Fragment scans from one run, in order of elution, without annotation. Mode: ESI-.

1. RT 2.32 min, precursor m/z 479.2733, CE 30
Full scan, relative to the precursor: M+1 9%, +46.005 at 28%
• 195.0029=11
• 283.2657=100
• 461.2903=26

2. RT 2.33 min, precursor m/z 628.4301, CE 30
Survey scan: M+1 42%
• 267.2677=3
• 403.2636=9
• 421.2725=1
• 436.2736=1
• 436.2897=1
• 628.4327=100

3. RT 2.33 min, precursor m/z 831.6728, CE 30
• 61.9892=3
• 710.5123=3
• 711.5221=7
• 738.5070=7
• 754.5610=3
• 756.5955=4
• 757.5900=100
• 769.5932=6
• 781.5874=5
• 781.6128=2
• 812.5843=4
• 813.5480=3

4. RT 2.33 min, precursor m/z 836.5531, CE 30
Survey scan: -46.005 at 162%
• 301.2028=9
• 724.5023=13
• 724.5319=17
• 751.5453=3
• 754.5798=3
• 756.5856=3
• 757.5850=10
• 762.5116=100
• 762.5699=20
• 774.5684=5
• 779.5592=8
• 781.6005=4
• 784.6125=4
• 786.5909=7
• 831.5990=5

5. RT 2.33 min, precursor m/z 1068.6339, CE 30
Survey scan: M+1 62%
• 720.4919=100
• 725.5206=23
• 772.5623=40
• 772.5993=16

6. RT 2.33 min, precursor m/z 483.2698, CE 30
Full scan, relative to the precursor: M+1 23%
• 145.0093=5
• 152.9974=28
• 255.2356=94
• 483.2652=100

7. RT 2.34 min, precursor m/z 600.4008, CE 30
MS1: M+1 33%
• 239.2319=1
• 375.2308=12
• 403.2683=6
• 483.2587=2
• 600.3958=100

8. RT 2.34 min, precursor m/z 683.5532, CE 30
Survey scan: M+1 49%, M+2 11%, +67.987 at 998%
• 59.0147=37
• 78.9598=4
• 87.0046=3
• 102.0547=100
• 255.2305=5
• 377.2374=22
• 377.2562=4
• 520.4673=2
• 553.4691=8
• 609.5228=5
• 623.5421=14
• 683.5464=33

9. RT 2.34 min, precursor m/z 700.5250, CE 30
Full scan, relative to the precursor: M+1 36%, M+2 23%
• 253.2191=1
• 255.2306=1
• 281.2449=15
• 302.2284=1
• 398.1335=3
• 418.2783=1
• 640.2037=2
• 700.5219=100

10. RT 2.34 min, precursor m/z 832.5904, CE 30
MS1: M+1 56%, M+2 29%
• 301.2164=10
• 711.5339=6
• 712.5451=6
• 744.4836=5
• 755.5822=4
• 757.5931=2
• 758.5851=100
• 770.6033=6
• 780.5902=2
• 782.6022=3
• 800.5392=7

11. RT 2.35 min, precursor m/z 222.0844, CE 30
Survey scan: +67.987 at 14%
• 59.0148=100
• 97.0330=71
• 126.0278=49
• 152.0697=18
• 190.0495=100

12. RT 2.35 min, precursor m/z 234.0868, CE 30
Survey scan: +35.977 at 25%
• 59.0119=100

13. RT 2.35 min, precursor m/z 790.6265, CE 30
• 253.2169=3
• 716.5281=100
• 730.5685=3
• 738.5019=3
• 740.5205=7
• 756.5138=2

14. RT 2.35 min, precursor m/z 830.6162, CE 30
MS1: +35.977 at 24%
• 709.5096=3
• 756.5884=100
• 768.5878=4
• 780.5853=4
• 830.6063=11

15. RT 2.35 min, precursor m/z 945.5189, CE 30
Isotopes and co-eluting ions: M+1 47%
• 202.0237=3
• 651.3528=3
• 753.5588=6
• 753.5710=1
• 767.5183=3
• 768.5423=11
• 768.5795=6
• 842.5547=5
• 842.5955=3
• 885.5247=3
• 885.5644=4
• 945.5219=100

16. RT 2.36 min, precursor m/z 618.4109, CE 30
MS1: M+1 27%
• 171.1073=3
• 199.1342=100
• 436.2853=19

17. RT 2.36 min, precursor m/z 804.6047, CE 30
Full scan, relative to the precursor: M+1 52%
• 281.2489=3
• 728.5519=2
• 730.5756=100
• 804.6090=11

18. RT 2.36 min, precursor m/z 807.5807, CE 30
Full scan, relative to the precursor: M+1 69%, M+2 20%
• 61.9876=7
• 276.2057=11
• 281.2436=14
• 685.5136=14
• 686.4844=7
• 686.5209=40
• 687.5235=18
• 688.4903=11
• 730.5623=100
• 732.5628=11
• 733.5297=60
• 733.5557=32
• 733.5845=55
• 745.5737=9
• 745.5936=17
• 750.5239=9
• 750.5559=11
• 755.5663=13
• 757.5953=38
• 804.5812=17
• 804.5986=8
• 807.5880=59

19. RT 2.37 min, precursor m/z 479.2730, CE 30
• 281.2476=5
• 283.2623=100
• 461.2619=12
• 479.2733=19

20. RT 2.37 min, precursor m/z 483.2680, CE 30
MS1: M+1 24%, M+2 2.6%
• 61.9876=2
• 145.0160=3
• 152.9877=2
• 152.9985=3
• 227.0376=8
• 255.2298=100
• 391.0711=5
• 465.2851=3

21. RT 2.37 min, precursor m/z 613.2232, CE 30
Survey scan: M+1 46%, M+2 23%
• 281.2500=1
• 537.1882=1
• 537.2171=10
• 540.1986=1
• 581.1921=6
• 581.2169=1
• 613.2283=100

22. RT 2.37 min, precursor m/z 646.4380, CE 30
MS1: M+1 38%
• 199.1324=45
• 446.3018=5
• 464.3154=6
• 646.4375=100

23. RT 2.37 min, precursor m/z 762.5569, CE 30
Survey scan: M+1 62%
• 239.2028=3
• 688.4202=4
• 688.4650=8
• 688.5239=100
• 702.5323=4
• 762.5637=3

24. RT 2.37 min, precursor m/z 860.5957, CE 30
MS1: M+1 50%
• 283.2014=1
• 363.2532=1
• 364.1834=1
• 413.2859=1
• 464.3193=1
• 589.4338=1
• 631.4562=1
• 772.5050=5
• 786.5486=1
• 786.5887=1
• 828.5708=10
• 860.6042=100

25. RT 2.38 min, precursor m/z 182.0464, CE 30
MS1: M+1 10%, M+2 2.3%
• 79.9564=7
• 96.9595=100
• 122.0239=18

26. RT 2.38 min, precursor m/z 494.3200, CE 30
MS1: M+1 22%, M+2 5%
• 78.9628=1
• 210.0139=1
• 283.2657=10
• 405.2767=9
• 419.2545=3
• 423.2857=7
• 437.2617=4
• 494.3219=100

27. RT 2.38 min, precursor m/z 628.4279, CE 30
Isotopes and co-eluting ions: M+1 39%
• 267.2660=2
• 329.2504=1
• 403.2377=3
• 403.2566=7
• 403.2785=3
• 436.2683=2
• 436.2884=2
• 494.3131=1
• 554.3366=1
• 566.2129=2
• 628.4325=100

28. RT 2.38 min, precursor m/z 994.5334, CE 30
• 61.9880=6
• 275.2054=2
• 301.2177=2
• 379.1178=4
• 655.3386=1
• 673.3307=2
• 681.3362=1
• 699.3534=2
• 930.9456=2
• 934.5250=3
• 934.5707=9
• 958.5640=2
• 994.5344=100

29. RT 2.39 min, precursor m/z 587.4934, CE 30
• 255.2211=100
• 255.2398=70
• 283.2579=21
• 303.2365=51
• 331.2673=84
• 349.2629=62

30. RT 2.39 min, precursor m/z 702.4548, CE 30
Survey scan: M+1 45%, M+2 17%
• 141.0190=9
• 218.0974=10
• 253.2145=18
• 365.3230=6
• 409.3125=100
• 466.3107=15
• 492.3495=2
• 583.3734=4
• 628.4219=69
• 702.4510=9

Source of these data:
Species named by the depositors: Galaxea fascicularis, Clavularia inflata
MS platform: ABI Sciex 6600 TripleTOF
Preparation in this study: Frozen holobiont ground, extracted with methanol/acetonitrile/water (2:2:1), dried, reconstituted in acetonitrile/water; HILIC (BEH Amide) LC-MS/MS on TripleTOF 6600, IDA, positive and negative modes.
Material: whole coral holobiont
Time: 72 h
Treatment: control (27 °C)
Method: HILIC, negative mode
Sample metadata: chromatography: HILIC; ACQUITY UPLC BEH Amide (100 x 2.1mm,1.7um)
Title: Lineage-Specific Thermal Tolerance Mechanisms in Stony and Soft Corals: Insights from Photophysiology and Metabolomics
